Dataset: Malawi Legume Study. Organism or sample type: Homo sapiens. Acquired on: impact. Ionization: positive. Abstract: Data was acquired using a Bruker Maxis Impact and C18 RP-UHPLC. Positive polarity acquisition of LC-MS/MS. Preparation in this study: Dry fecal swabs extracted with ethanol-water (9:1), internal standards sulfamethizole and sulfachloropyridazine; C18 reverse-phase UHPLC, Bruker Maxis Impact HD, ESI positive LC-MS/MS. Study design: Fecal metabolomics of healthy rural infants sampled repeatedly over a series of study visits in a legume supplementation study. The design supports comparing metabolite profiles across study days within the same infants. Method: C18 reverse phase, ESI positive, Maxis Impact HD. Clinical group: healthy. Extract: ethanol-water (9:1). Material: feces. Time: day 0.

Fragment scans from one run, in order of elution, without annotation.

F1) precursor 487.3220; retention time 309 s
149.063:100 149.128:78 150.896:69 151.002:100 189.165:72 226.028:85 238.974:66 267.008:75 268.069:75 272.111:97 306.946:69 313.123:72 316.053:88 347.786:97 373.059:94 377.023:78 381.001:69 404.412:85 427.173:72 483.425:72 484.312:91 487.321:999

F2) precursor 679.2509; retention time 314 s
137.931:105 153.063:51 158.205:91 228.980:51 280.831:56 300.148:58 336.939:60 337.104:620 338.078:89 338.110:174 339.108:54 342.997:62 365.138:999 366.136:123 367.133:78 406.925:54 438.141:56 539.521:96 573.358:60 603.321:58 617.029:96 677.444:274

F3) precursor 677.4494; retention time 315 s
115.076:60 182.040:67 189.122:72 204.012:72 337.039:63 337.105:999 338.114:158 344.971:77 347.959:65 365.139:634 366.110:114 366.131:128 367.114:72 424.875:72 448.842:72 499.341:72 501.338:79 535.607:65 538.521:86 592.494:72 631.165:81 677.453:913

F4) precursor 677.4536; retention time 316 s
162.113:59 200.976:86 217.103:49 227.040:83 237.072:49 243.109:54 337.007:49 337.103:441 338.066:118 347.108:61 364.877:66 365.138:999 366.146:171 406.837:54 451.203:61 458.141:93 561.019:54 579.754:91 581.082:100 596.932:51 620.822:100 674.504:93

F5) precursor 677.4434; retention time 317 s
159.089:80 173.049:77 207.987:74 214.981:89 220.020:83 287.137:89 295.049:71 311.129:89 337.106:570 338.105:228 340.103:83 345.897:71 365.134:999 366.143:280 393.117:77 416.984:105 417.097:74 538.517:133 539.017:71 584.278:86 664.996:117 674.206:89

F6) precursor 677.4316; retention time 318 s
183.143:49 206.155:60 238.994:47 318.989:64 331.217:62 337.029:72 337.103:450 337.659:51 365.136:999 438.866:62 447.837:51 480.153:45 487.066:51 514.951:47 538.455:47 538.524:47 561.329:45 605.972:51 627.895:49 633.116:51 668.761:62 674.044:66

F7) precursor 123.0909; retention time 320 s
84.959:707 100.017:999 119.028:853

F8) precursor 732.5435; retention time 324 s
117.088:543 171.112:106 172.102:115 175.130:272 233.173:157 255.056:120 292.110:184 311.012:120 358.439:110 398.194:115 463.685:180 496.842:134 506.178:134 580.016:124 623.611:106 659.493:134 689.026:110 694.026:147 715.542:129 715.586:120 716.511:189 732.540:999

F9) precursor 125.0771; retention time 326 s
84.048:370 84.959:999 108.045:395 123.048:420

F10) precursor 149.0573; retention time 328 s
105.033:191 131.059:43 132.006:72 149.059:999

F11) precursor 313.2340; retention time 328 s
95.081:14 105.033:136 119.088:29 148.991:18 149.016:28 149.058:999 150.070:67 191.011:22 191.099:15 193.078:21 216.870:16 225.115:21 227.995:18 234.001:18 262.018:21 268.263:19 273.001:15 281.061:25 295.137:23 295.201:21 296.226:15 313.237:458

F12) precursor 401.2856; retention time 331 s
115.941:50 158.021:54 163.078:50 166.094:62 169.016:60 187.995:54 261.043:60 264.270:129 272.945:92 299.987:58 306.280:75 334.166:62 347.992:52 348.290:87 354.303:52 358.979:52 366.300:140 380.017:56 384.315:262 385.324:58 399.311:329 401.290:999
